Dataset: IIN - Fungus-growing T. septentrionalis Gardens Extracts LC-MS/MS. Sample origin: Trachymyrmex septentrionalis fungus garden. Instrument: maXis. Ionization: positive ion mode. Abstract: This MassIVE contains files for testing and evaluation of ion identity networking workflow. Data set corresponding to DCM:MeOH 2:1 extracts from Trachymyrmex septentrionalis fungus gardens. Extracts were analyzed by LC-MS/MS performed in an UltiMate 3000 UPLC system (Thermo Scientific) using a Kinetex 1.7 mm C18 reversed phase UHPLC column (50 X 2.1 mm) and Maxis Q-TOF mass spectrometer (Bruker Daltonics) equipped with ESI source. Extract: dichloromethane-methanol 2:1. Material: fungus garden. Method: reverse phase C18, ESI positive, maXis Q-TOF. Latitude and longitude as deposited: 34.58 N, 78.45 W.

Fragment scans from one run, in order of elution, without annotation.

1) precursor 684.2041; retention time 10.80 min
147.0668/26%
167.0523/25%
221.0804/26%
225.0424/56%
239.0925/48%
281.0499/29%
285.0064/29%
341.0161/69%
355.0692/90%
356.0644/24%
357.0702/25%
359.0284/74%
360.0307/33%
361.0225/20%
418.9922/19%
429.0872/100%
430.0886/29%
431.0814/21%

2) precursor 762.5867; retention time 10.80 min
117.9611/5%
242.1254/6%
336.2183/10%
353.1436/6%
362.1904/6%
418.2606/10%
494.3536/6%
502.3116/5%
520.3232/6%
538.3364/16%
548.3878/5%
607.4850/7%
650.4576/23%
651.4681/12%
652.4769/9%
727.8741/5%
760.5907/7%
762.5928/100%

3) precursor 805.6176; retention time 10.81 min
107.9627/11%
136.0887/8%
176.0644/7%
220.1105/8%
291.1756/9%
390.1049/7%
537.4573/7%
558.2685/7%
636.9775/8%
676.9973/7%
683.4210/15%
684.4316/13%
787.4946/11%
788.4644/7%
802.2498/8%
802.4186/9%
803.6083/7%
805.6213/100%

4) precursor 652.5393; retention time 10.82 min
176.0588/11%
215.0475/46%
271.1078/100%
301.0579/9%
327.1636/10%
351.1502/11%
351.2173/10%
376.3110/11%
412.2798/14%
445.0002/11%
448.9228/14%
551.4438/11%
568.5474/14%
611.5080/11%
612.5308/10%
631.9491/10%
649.4043/13%
649.4540/13%

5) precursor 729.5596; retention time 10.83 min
147.0642/11%
179.1004/10%
194.9956/24%
195.0205/12%
287.1856/11%
313.3497/18%
401.2066/22%
419.2199/14%
537.4867/21%
572.8212/13%
675.4434/12%
685.4396/75%
686.4390/28%
687.0530/11%
705.5166/13%
727.4594/22%
727.4971/20%
729.5690/100%

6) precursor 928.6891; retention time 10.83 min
158.9670/11%
196.9907/11%
203.9825/11%
285.0118/13%
287.0078/11%
288.1536/10%
340.9808/10%
380.1505/11%
386.9800/11%
391.2716/9%
486.3608/10%
640.9395/10%
758.5054/11%
793.0321/11%
892.4444/9%
895.1251/9%
924.1497/11%
928.6873/100%

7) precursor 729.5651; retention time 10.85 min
109.1021/16%
153.0944/14%
194.9896/14%
195.0055/12%
219.1690/14%
233.0922/12%
285.0123/17%
392.9717/13%
409.1968/13%
415.2250/13%
419.2225/19%
537.3868/12%
537.4750/21%
685.4282/49%
686.4490/15%
706.8359/12%
726.6735/15%
729.5636/100%

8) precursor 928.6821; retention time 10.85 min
226.9596/11%
327.0150/10%
362.1479/16%
366.9857/10%
551.3362/12%
561.3036/10%
588.4467/10%
632.5959/11%
635.4008/11%
659.9947/10%
679.0687/13%
793.1048/10%
816.5452/10%
868.6202/14%
872.6950/11%
924.6205/23%
926.6586/20%
928.6751/100%

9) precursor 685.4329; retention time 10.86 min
95.1085/9%
149.0657/12%
160.9892/13%
163.1414/11%
207.0145/10%
207.0268/12%
279.0829/10%
296.9838/10%
323.1418/11%
359.0641/10%
391.2896/10%
429.3884/9%
505.3346/13%
511.3923/10%
568.8661/10%
615.4927/10%
667.6282/11%
685.4368/100%

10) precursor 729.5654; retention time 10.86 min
184.8858/11%
195.0024/87%
261.1338/10%
330.1994/10%
350.9700/9%
405.1197/10%
419.2141/12%
433.2291/19%
537.4827/16%
540.9858/10%
589.5010/9%
593.0284/9%
646.6195/10%
685.4206/13%
685.4462/11%
686.4430/13%
727.4753/18%
729.5605/100%

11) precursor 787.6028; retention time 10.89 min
124.0762/3%
124.0935/4%
213.1647/3%
230.1045/3%
299.2559/3%
304.9736/3%
312.0400/3%
327.0747/4%
336.1099/3%
336.3406/3%
395.2865/3%
445.0453/3%
454.2331/3%
683.4124/7%
784.5782/3%
785.6323/3%
786.0075/3%
787.6055/100%

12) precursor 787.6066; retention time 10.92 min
158.9664/2%
207.1729/1%
214.9563/1%
217.1056/1%
297.2526/1%
301.2001/1%
304.0443/1%
309.2809/1%
362.3434/1%
370.1314/1%
455.2990/1%
484.1905/1%
505.3362/1%
519.1893/1%
763.8464/1%
785.5004/2%
785.6082/3%
787.6058/100%

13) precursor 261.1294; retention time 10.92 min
174.9529/10%
179.1280/11%
185.0385/14%
202.8349/7%
228.8959/8%
232.1128/8%
261.1284/100%

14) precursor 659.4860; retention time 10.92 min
176.0571/11%
180.9974/10%
241.0529/9%
257.0816/10%
275.2679/8%
335.2144/9%
394.3321/9%
418.2527/10%
440.9786/9%
513.1869/9%
570.2779/9%
571.1682/10%
589.4827/10%
591.4951/100%
592.4962/33%
593.5113/21%
625.4705/9%
657.5661/9%

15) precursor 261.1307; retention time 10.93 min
156.0789/16%
176.1407/12%
186.0496/20%
190.1202/8%
219.1939/23%
232.8671/10%
259.1271/10%
261.1325/100%

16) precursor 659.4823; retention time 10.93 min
107.9653/11%
136.0582/12%
319.1056/11%
327.1010/12%
376.2691/15%
377.2454/12%
440.4175/12%
525.2131/13%
551.3726/10%
589.4739/21%
591.4958/100%
592.4918/41%
593.5045/13%
621.0490/12%
656.4667/10%
656.9702/12%
657.3591/12%
657.5198/10%

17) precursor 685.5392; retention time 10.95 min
133.0854/7%
147.0006/6%
167.9895/12%
201.0316/8%
207.0380/6%
216.9222/6%
267.0099/7%
268.9908/7%
279.0760/16%
323.1343/5%
332.9578/5%
340.9801/6%
355.0568/9%
378.1910/6%
505.3412/23%
614.5222/6%
683.0320/6%
685.5350/100%

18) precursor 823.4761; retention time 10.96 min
162.9958/74%
165.1228/79%
195.0792/55%
243.9480/71%
307.2627/61%
311.1608/69%
324.9467/76%
333.0171/51%
351.1394/62%
352.8061/59%
427.1346/69%
590.2307/70%
739.4456/65%
753.4562/100%
755.5501/55%
767.4809/61%
783.0889/62%
812.7283/57%

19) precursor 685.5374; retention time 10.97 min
103.0519/6%
136.0322/5%
201.0303/16%
206.0958/5%
219.0387/7%
259.0083/5%
280.0803/5%
301.0860/6%
311.0093/5%
343.0172/5%
451.0426/5%
490.2844/6%
505.3427/9%
578.9968/5%
639.5213/6%
683.5593/5%
683.9700/5%
685.5365/100%

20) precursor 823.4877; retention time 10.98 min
198.9771/6%
217.1083/6%
235.0166/6%
313.0284/4%
329.1847/4%
481.0146/6%
487.3294/4%
547.3281/4%
653.4117/4%
659.4086/4%
665.3271/5%
685.4432/4%
686.4321/4%
691.6561/5%
754.4624/4%
796.5662/5%
821.9017/5%
823.4860/100%

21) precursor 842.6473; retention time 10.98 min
133.0493/9%
197.0761/9%
278.1881/9%
531.1751/10%
585.0156/11%
606.9702/14%
636.0062/9%
728.5019/17%
729.5234/13%
731.5422/10%
733.4933/15%
763.8442/11%
773.0604/10%
801.4984/10%
838.6158/10%
840.6227/23%
840.6573/17%
842.6519/100%

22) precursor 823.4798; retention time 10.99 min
149.0454/6%
156.9861/5%
157.1029/6%
173.0831/6%
198.9690/6%
204.1392/6%
309.2806/6%
320.9112/5%
321.1937/6%
341.0093/5%
406.2321/6%
567.9572/7%
754.4384/5%
754.9697/5%
780.3928/6%
821.6191/6%
821.9207/6%
823.4828/100%

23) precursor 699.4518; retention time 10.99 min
95.0838/8%
218.9089/6%
221.0797/6%
356.0595/6%
411.2523/7%
447.2512/8%
457.3136/9%
484.2465/8%
510.4675/9%
522.9924/8%
561.4881/6%
562.8621/6%
593.5266/6%
695.5626/6%
696.4618/7%
696.8445/7%
697.3352/9%
699.4496/100%

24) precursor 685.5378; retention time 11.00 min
119.9555/15%
148.9790/11%
167.9933/9%
175.0108/10%
201.0302/26%
279.0771/17%
323.1375/10%
341.0204/11%
353.2740/11%
384.9357/11%
400.3407/9%
422.2916/11%
435.1547/11%
505.3223/11%
505.3550/10%
683.5607/14%
683.6478/11%
685.5338/100%

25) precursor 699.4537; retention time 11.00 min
183.0577/13%
286.9864/11%
329.2582/11%
349.2118/10%
368.9432/10%
399.0472/12%
468.4406/12%
483.1888/11%
511.2096/11%
519.1926/11%
560.5053/20%
586.9819/11%
622.4250/12%
635.0380/11%
696.4230/13%
697.3279/13%
697.4569/13%
699.4548/100%

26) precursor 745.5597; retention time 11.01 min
149.0548/3%
191.9753/3%
194.9991/19%
203.1784/4%
219.1820/3%
268.0080/3%
409.1855/3%
462.2254/3%
475.2350/5%
521.3056/6%
551.4878/6%
633.2707/4%
633.4327/14%
634.4221/8%
742.6199/4%
743.5787/59%
743.8852/4%
745.5555/100%

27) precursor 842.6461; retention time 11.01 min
177.0778/5%
249.1865/5%
256.1499/5%
279.0803/5%
388.1293/5%
458.9977/6%
478.4522/6%
588.9662/6%
681.4635/6%
728.4763/5%
730.5120/13%
730.5729/4%
742.5917/6%
751.6981/5%
754.4739/5%
775.4904/6%
840.6326/11%
842.6429/100%

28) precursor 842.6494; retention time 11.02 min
219.0663/4%
290.0079/4%
294.1694/4%
305.2059/5%
346.9571/6%
472.1786/4%
526.2249/5%
557.2750/4%
561.0825/4%
630.9716/4%
730.5131/10%
730.5791/4%
731.5068/5%
734.5229/11%
755.2957/4%
840.6025/4%
840.6372/6%
842.6449/100%

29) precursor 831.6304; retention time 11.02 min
179.1038/18%
216.9890/15%
218.0888/14%
249.0722/13%
279.1528/14%
385.2885/13%
391.2850/66%
392.2858/21%
575.4150/18%
596.9767/14%
629.5663/14%
665.4396/15%
700.4333/14%
771.5291/16%
828.6384/38%
829.3830/12%
829.6349/100%
831.6275/71%

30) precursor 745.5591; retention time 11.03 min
95.0850/2%
102.1139/2%
111.1197/3%
167.9940/2%
195.0016/27%
210.9936/2%
409.1780/3%
459.2820/3%
521.3034/9%
522.3215/3%
552.5150/3%
574.4875/2%
633.3427/2%
633.4304/28%
634.4367/12%
742.4942/2%
743.5735/34%
745.5565/100%

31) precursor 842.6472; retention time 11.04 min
269.0718/4%
418.9797/5%
435.2731/4%
437.1394/5%
506.2687/4%
535.5133/4%
572.3745/4%
616.3886/4%
619.3977/5%
697.4345/6%
717.4860/4%
730.5137/10%
731.5302/9%
756.9850/4%
801.4775/6%
840.6296/15%
840.9542/7%
842.6508/100%

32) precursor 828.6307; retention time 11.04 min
194.1264/23%
207.1332/16%
214.1242/9%
222.1603/11%
222.2045/8%
350.1981/12%
378.2757/19%
391.2786/100%
392.2796/20%
423.1288/10%
575.4314/18%
588.3909/9%
591.4937/8%
760.4781/8%
824.5017/11%
825.5007/13%
826.5057/10%
828.6371/84%

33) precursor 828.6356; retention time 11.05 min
194.1263/9%
201.0239/6%
222.1646/10%
351.1303/7%
378.2689/7%
391.2846/66%
392.2879/11%
456.2065/8%
575.4243/6%
625.2933/6%
706.4941/5%
754.8556/6%
787.4901/6%
824.4946/7%
825.4824/9%
825.5068/10%
826.4729/5%
828.6326/100%

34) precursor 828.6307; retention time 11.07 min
151.1130/13%
159.0028/17%
215.0777/15%
219.1294/12%
256.9106/18%
362.2359/12%
391.2821/100%
426.0128/14%
450.9207/14%
575.4277/17%
611.8827/13%
659.4432/14%
697.3606/16%
824.4868/86%
825.5006/33%
826.4735/14%
827.1115/13%
828.6332/97%

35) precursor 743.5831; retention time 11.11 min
110.1018/17%
128.0835/21%
167.9904/16%
195.0006/80%
197.0821/15%
259.0914/18%
348.9613/21%
443.0108/17%
447.2445/16%
521.3016/44%
551.5053/20%
584.9910/17%
633.4431/29%
635.4366/43%
699.4448/41%
700.4664/19%
702.4890/17%
743.5783/100%

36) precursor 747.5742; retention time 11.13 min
195.0011/11%
411.1957/3%
423.1944/2%
523.3350/7%
524.3251/3%
551.4980/3%
560.4763/1%
570.3511/1%
578.2690/2%
633.4359/3%
635.4464/20%
636.4489/4%
637.4787/2%
706.0483/1%
743.5663/3%
745.4005/1%
745.5583/10%
747.5787/100%

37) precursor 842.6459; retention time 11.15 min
115.9657/11%
170.0259/12%
242.0796/10%
295.2212/9%
308.1706/11%
403.0073/7%
477.3233/8%
485.4012/7%
683.0034/9%
728.5068/14%
729.5295/9%
730.5519/13%
786.6027/8%
839.5980/11%
839.6375/13%
840.6178/18%
840.6955/7%
842.6483/100%

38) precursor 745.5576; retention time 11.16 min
151.1500/3%
170.1599/3%
195.0026/24%
327.2924/3%
503.3109/4%
521.3071/16%
522.3088/9%
523.3243/6%
552.4922/3%
633.4424/25%
634.4340/8%
635.4485/14%
675.2283/3%
725.8259/4%
727.7217/3%
741.3564/3%
743.5776/9%
745.5571/100%

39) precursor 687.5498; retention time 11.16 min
127.1475/23%
148.1184/19%
201.0314/61%
225.0492/21%
241.2357/15%
249.0481/17%
279.0806/24%
280.0803/24%
315.1665/16%
401.3575/15%
469.2080/17%
505.3384/44%
616.5613/15%
683.6443/17%
685.3564/15%
685.4409/71%
685.5284/34%
687.5438/100%

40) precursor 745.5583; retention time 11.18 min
117.9613/5%
172.7849/5%
195.0022/31%
408.0918/5%
473.0168/7%
521.3089/7%
522.3509/5%
594.3638/5%
598.1272/5%
607.2121/6%
633.4364/28%
634.4399/8%
635.4590/7%
636.4473/6%
637.4712/5%
743.5231/10%
743.5751/7%
745.5629/100%

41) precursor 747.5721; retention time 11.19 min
195.0022/14%
197.0065/4%
207.2092/3%
241.0684/2%
259.0811/3%
371.2019/3%
505.3010/3%
521.2870/4%
523.3185/4%
552.5056/3%
633.4366/9%
634.4415/4%
635.4435/19%
636.5001/2%
637.4686/2%
725.8281/2%
745.5566/24%
747.5733/100%

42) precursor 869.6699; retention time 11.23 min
132.9857/12%
193.1261/20%
302.9940/12%
341.2232/18%
390.9454/13%
413.2816/11%
419.0140/16%
426.1014/21%
451.0274/12%
596.5016/12%
610.4587/12%
693.2305/13%
739.0022/16%
767.0563/11%
805.9908/12%
868.0499/24%
868.1287/15%
869.6675/100%

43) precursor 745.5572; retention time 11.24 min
135.0094/4%
195.0025/55%
217.0946/4%
362.0937/4%
521.3054/19%
522.3128/5%
523.3126/4%
540.9521/4%
551.4987/5%
633.4404/34%
634.4369/20%
635.4487/14%
636.4377/5%
700.4384/5%
742.4427/5%
743.5118/6%
743.6024/12%
745.5631/100%

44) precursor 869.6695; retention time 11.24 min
195.1308/9%
268.0044/9%
317.0449/10%
331.1834/10%
415.2829/9%
500.2716/12%
539.0836/8%
592.2902/9%
609.3147/12%
626.4479/8%
666.5754/10%
710.9828/11%
734.9825/12%
788.9796/8%
797.3414/8%
826.7128/9%
867.0789/9%
869.6697/100%

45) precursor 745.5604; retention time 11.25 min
167.9922/4%
194.9721/5%
195.0025/19%
196.0066/5%
200.9554/4%
409.1832/5%
409.2164/4%
447.2385/4%
521.3251/6%
522.3073/4%
551.5056/7%
633.4305/29%
634.4423/4%
635.4332/6%
667.5625/4%
701.4715/4%
743.5528/6%
745.5559/100%

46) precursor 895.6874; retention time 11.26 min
107.9682/7%
120.9874/8%
133.0594/11%
147.0032/7%
217.1041/6%
299.1314/6%
478.9170/7%
512.9829/5%
546.2004/6%
625.2590/6%
665.4368/7%
775.0133/5%
830.7160/8%
837.2603/4%
851.0074/5%
853.6460/11%
893.6517/5%
895.6824/100%

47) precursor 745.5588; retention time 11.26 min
119.1027/5%
135.1033/4%
149.0382/4%
156.1418/5%
195.0022/32%
247.2048/4%
297.0541/7%
409.1745/7%
447.2429/5%
503.3077/4%
521.3124/11%
573.4852/6%
633.4304/25%
634.4319/11%
635.4650/6%
743.4973/8%
743.6004/7%
745.5602/100%

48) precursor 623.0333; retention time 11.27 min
164.9971/14%
245.9379/11%
249.0475/19%
331.9656/11%
332.9362/12%
351.9680/18%
393.9496/16%
395.9850/15%
413.9763/11%
475.9853/18%
478.0169/23%
478.9547/14%
490.9501/13%
540.0131/81%
541.0024/21%
558.0146/65%
559.0242/16%
623.0347/100%

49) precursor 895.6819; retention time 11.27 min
217.1297/11%
287.9983/5%
299.8839/9%
309.2806/7%
524.9905/5%
668.9518/4%
702.9528/5%
730.4503/6%
756.9605/5%
774.9327/6%
776.3591/5%
853.5963/5%
854.6300/4%
875.3385/5%
881.2562/5%
884.7830/5%
892.5123/7%
895.6818/100%

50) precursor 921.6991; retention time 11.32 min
259.1267/2%
283.2519/4%
305.1802/2%
309.2765/4%
310.2824/3%
414.9777/3%
430.8874/4%
580.9823/2%
583.4969/2%
685.6268/3%
753.4268/3%
795.8714/3%
805.5746/3%
833.0204/4%
853.5604/3%
854.1209/4%
857.3170/2%
921.7001/100%

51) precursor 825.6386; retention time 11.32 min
198.9755/100%
218.1284/36%
219.1641/57%
272.0280/35%
281.0737/43%
327.1270/46%
341.2228/34%
481.3312/53%
596.2397/54%
614.9767/65%
754.4597/58%
787.9869/46%
822.0627/41%
822.5928/69%
822.8913/62%
823.5002/40%
823.5464/95%
823.7112/35%

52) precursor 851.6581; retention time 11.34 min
188.1090/4%
190.9740/6%
281.0473/4%
324.9614/5%
452.2266/4%
475.3195/6%
537.4203/4%
691.3683/4%
715.4765/4%
735.5398/5%
735.5737/4%
767.4008/6%
768.4074/6%
811.0012/6%
847.6390/5%
848.6121/4%
848.6519/10%
851.6599/100%

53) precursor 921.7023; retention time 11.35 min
107.9676/4%
133.8996/4%
226.9470/5%
228.8561/3%
238.9046/4%
265.9605/4%
372.1088/6%
410.9818/4%
427.2153/4%
621.0681/4%
685.0230/4%
738.3455/4%
836.4991/3%
854.5952/4%
856.0414/4%
863.5672/3%
919.5339/5%
921.7035/100%

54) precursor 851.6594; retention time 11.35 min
173.0734/3%
219.0074/3%
226.9521/4%
298.2058/4%
366.1320/3%
409.2651/4%
419.2046/4%
421.3527/4%
459.0136/3%
495.2811/3%
559.9733/3%
569.0172/3%
713.9659/4%
752.5211/4%
847.6559/8%
848.6410/11%
849.6412/6%
851.6607/100%

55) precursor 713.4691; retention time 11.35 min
95.0865/13%
158.9440/10%
174.9505/8%
220.1660/11%
365.7438/9%
401.2203/9%
485.3755/10%
539.4377/10%
548.9617/9%
569.1281/9%
587.4717/10%
592.9457/11%
625.5216/10%
644.5089/8%
667.3288/9%
674.9994/11%
711.6551/12%
713.4693/100%

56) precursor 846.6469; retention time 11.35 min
107.9660/12%
115.9704/18%
122.8674/14%
302.9840/12%
310.1224/14%
487.0315/14%
492.3333/13%
520.3018/12%
540.8727/14%
551.0217/15%
657.6047/12%
705.5181/11%
735.5266/15%
784.0713/14%
841.0825/12%
842.1850/12%
844.5645/14%
846.6442/100%

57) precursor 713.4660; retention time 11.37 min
175.0338/9%
195.0042/12%
219.0921/13%
220.1775/14%
227.0195/9%
227.9284/11%
245.1155/11%
301.0476/9%
321.0567/16%
379.0101/14%
395.1549/12%
401.2052/9%
420.2396/9%
427.3115/11%
665.4610/10%
711.4595/23%
711.6631/13%
713.4630/100%

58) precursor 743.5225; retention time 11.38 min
176.9848/17%
195.0020/100%
218.9867/13%
415.0378/14%
487.2057/12%
537.4919/13%
537.5425/13%
574.3242/15%
591.4990/16%
592.3415/15%
699.4492/37%
700.4242/16%
700.4660/31%
700.7505/12%
702.5916/13%
740.1649/14%
741.6496/14%
743.5305/48%

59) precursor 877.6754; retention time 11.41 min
115.9641/1%
255.8917/2%
283.2592/1%
287.9704/2%
364.9825/2%
423.1198/1%
554.1921/1%
640.4036/2%
661.4229/1%
713.5089/1%
769.9276/2%
823.4468/1%
852.3287/1%
854.3686/1%
858.3024/1%
874.3680/2%
875.7979/2%
877.6735/100%

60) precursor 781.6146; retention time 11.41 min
119.0890/8%
148.9815/7%
158.9613/9%
195.1297/6%
198.9730/9%
237.1125/6%
257.1489/5%
264.2278/5%
362.9200/6%
385.0479/5%
478.9731/5%
611.4324/8%
696.7671/5%
714.4951/11%
735.4186/4%
779.5005/5%
779.6481/7%
781.6129/100%
